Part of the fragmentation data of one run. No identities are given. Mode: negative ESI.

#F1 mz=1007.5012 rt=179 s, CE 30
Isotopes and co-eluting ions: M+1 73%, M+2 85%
Product m/z:
705.264 969.500 971.529 1007.491
RelativeIntensity:
56 65 999 237

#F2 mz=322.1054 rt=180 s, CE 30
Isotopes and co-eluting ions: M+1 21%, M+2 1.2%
Product m/z:
42.000
RelativeIntensity:
999

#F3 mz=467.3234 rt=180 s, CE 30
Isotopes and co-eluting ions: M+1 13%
Product m/z:
78.960 140.009 141.018 162.051 196.035 197.974 198.040 267.275 268.272 269.280 270.274 406.260 406.275 431.218 467.324
RelativeIntensity:
17 12 15 9 33 7 26 32 48 20 28 20 22 10 999

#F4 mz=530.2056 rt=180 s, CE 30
Product m/z:
255.232 480.309 494.230
RelativeIntensity:
605 562 999

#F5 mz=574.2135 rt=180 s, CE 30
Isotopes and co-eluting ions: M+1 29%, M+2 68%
Product m/z:
154.901 513.159 522.351 524.360 538.239 574.205
RelativeIntensity:
41 80 58 68 999 67

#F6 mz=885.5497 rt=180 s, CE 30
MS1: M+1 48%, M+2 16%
Product m/z:
536.347 536.375 629.295 882.711 885.547
RelativeIntensity:
5 13 6 17 999

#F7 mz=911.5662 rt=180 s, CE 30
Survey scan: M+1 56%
Product m/z:
908.653 911.571
RelativeIntensity:
5 999

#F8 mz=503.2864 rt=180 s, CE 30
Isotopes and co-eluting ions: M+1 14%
Product m/z:
113.029 253.217 267.076 465.317
RelativeIntensity:
254 999 244 419

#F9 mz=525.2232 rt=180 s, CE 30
Product m/z:
218.102 219.107 255.226 256.232 278.161 430.269 465.319 475.344 475.415
RelativeIntensity:
41 81 171 319 108 93 269 999 98

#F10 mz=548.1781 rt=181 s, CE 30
Product m/z:
154.899 156.895 213.933 218.102 228.162 255.236 271.951 277.215 278.232 279.234 464.317 474.342 482.192 487.129 487.156 496.320 498.340 510.207 512.199 512.275 512.338 512.350 548.178
RelativeIntensity:
50 61 77 95 49 206 93 562 67 405 52 519 195 143 53 108 478 671 999 73 137 55 189

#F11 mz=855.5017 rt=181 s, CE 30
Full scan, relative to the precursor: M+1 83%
Product m/z:
855.472 855.513 855.578
RelativeIntensity:
167 999 47

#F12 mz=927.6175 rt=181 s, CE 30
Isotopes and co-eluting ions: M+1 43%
Product m/z:
462.299 464.312
RelativeIntensity:
704 999

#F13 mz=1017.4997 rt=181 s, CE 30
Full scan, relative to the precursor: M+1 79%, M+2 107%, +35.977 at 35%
Product m/z:
464.313 522.263 624.194 979.520 981.520 1017.510
RelativeIntensity:
60 16 17 22 381 999

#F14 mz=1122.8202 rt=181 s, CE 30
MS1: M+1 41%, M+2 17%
Product m/z:
657.497 1017.473 1017.544
RelativeIntensity:
999 214 57

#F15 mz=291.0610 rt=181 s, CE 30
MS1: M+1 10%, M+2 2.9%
Product m/z:
65.999 70.031 99.048 120.010 148.012
RelativeIntensity:
59 999 72 317 924

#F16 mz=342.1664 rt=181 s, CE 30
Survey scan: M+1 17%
Product m/z:
94.029 108.047 126.052 130.086 156.069 170.079 221.127 256.202 262.177 265.123 283.133 315.149 315.166
RelativeIntensity:
191 683 295 999 246 86 489 631 213 642 332 991 583

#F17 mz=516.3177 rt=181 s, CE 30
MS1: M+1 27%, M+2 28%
Product m/z:
464.317 466.332
RelativeIntensity:
46 999

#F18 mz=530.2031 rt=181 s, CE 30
Product m/z:
255.233 480.309 494.231
RelativeIntensity:
824 754 999

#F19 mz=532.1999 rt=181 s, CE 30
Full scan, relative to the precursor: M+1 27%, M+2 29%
Product m/z:
255.233 480.309 482.309 494.228 496.227
RelativeIntensity:
612 572 40 572 999

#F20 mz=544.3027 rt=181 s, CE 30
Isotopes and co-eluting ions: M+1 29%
Product m/z:
218.102 275.201 494.306 494.362 508.244
RelativeIntensity:
45 521 110 999 43

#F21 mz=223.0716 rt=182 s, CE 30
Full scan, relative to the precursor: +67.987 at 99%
Product m/z:
40.021 41.999 65.998 78.037 108.006 110.028 111.011 124.004 149.037
RelativeIntensity:
194 514 42 316 53 322 162 57 999

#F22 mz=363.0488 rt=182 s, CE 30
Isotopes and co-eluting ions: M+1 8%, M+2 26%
Product m/z:
42.002 79.957 80.965 112.032 112.043 139.040 165.056 166.051 167.035 203.112 237.076 249.083 267.076 293.025
RelativeIntensity:
69 425 999 112 112 312 136 272 820 226 407 250 346 452

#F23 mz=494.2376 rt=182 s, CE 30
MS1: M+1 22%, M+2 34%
Product m/z:
196.037 275.207 436.286 462.293 494.241
RelativeIntensity:
57 51 999 276 86

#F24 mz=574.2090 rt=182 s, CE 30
Product m/z:
275.201 297.286 500.278 522.344 522.363 522.400 524.407 536.223 538.215 538.239 538.292 574.209
RelativeIntensity:
93 79 139 77 72 867 192 213 205 999 64 225

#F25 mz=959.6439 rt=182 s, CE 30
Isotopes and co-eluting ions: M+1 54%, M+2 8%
Product m/z:
436.284 464.316 923.570 959.647
RelativeIntensity:
999 107 124 270

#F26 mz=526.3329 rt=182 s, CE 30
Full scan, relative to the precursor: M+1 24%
Product m/z:
218.105 255.231 429.283 474.341 476.347
RelativeIntensity:
87 583 41 999 126

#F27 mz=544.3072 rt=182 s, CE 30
Product m/z:
275.203 494.309 494.363
RelativeIntensity:
504 54 999

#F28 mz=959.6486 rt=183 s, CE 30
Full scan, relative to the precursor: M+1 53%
Product m/z:
436.284 959.660
RelativeIntensity:
999 276

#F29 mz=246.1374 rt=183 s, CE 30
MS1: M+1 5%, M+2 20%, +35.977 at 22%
Product m/z:
112.008
RelativeIntensity:
999

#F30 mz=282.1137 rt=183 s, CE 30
Product m/z:
70.948 192.051
RelativeIntensity:
999 822

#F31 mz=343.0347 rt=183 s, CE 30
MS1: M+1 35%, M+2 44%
Product m/z:
59.015 131.090 138.068 157.036 201.025 307.125
RelativeIntensity:
328 47 96 191 999 178

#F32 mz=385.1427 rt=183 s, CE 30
Product m/z:
59.016 74.022 124.041 155.070 193.124 221.088
RelativeIntensity:
668 575 744 999 186 597

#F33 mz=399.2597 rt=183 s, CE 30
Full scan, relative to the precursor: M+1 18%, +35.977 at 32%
Product m/z:
61.985 130.093 143.111 169.087 242.184 355.272 399.261
RelativeIntensity:
33 131 175 81 195 353 999

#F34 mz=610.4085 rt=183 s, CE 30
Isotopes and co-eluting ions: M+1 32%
Product m/z:
311.296 536.380
RelativeIntensity:
115 999

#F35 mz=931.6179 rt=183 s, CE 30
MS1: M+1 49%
Product m/z:
436.285 895.549 931.617
RelativeIntensity:
999 241 128

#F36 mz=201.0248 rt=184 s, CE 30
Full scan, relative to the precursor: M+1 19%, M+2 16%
Product m/z:
59.015
RelativeIntensity:
999

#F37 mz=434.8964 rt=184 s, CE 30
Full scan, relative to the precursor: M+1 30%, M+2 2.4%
Product m/z:
61.989 140.012 186.036 196.031 242.188 355.193 355.267 375.229 399.212 399.262
RelativeIntensity:
49 45 69 88 98 296 166 49 50 999

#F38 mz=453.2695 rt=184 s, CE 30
Product m/z:
59.016 116.076 127.052 197.042 223.111 223.119 255.228 256.233 292.193 392.232
RelativeIntensity:
378 742 999 691 735 441 314 315 337 195

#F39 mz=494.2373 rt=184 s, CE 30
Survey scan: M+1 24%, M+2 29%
Product m/z:
436.285
RelativeIntensity:
999

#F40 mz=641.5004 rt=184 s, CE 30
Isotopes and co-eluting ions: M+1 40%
Product m/z:
124.018 641.504
RelativeIntensity:
8 999

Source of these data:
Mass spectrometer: ABI Sciex 6600 TripleTOF
Preparation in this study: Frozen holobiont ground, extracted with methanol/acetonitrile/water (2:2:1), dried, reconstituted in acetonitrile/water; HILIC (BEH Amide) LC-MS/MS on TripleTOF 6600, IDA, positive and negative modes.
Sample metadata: run type: pooled QC; method: HILIC, negative mode; material: Holobiont; chromatography: HILIC; ACQUITY UPLC BEH Amide (100 x 2.1mm,1.7um); sample source: holobiont
Study: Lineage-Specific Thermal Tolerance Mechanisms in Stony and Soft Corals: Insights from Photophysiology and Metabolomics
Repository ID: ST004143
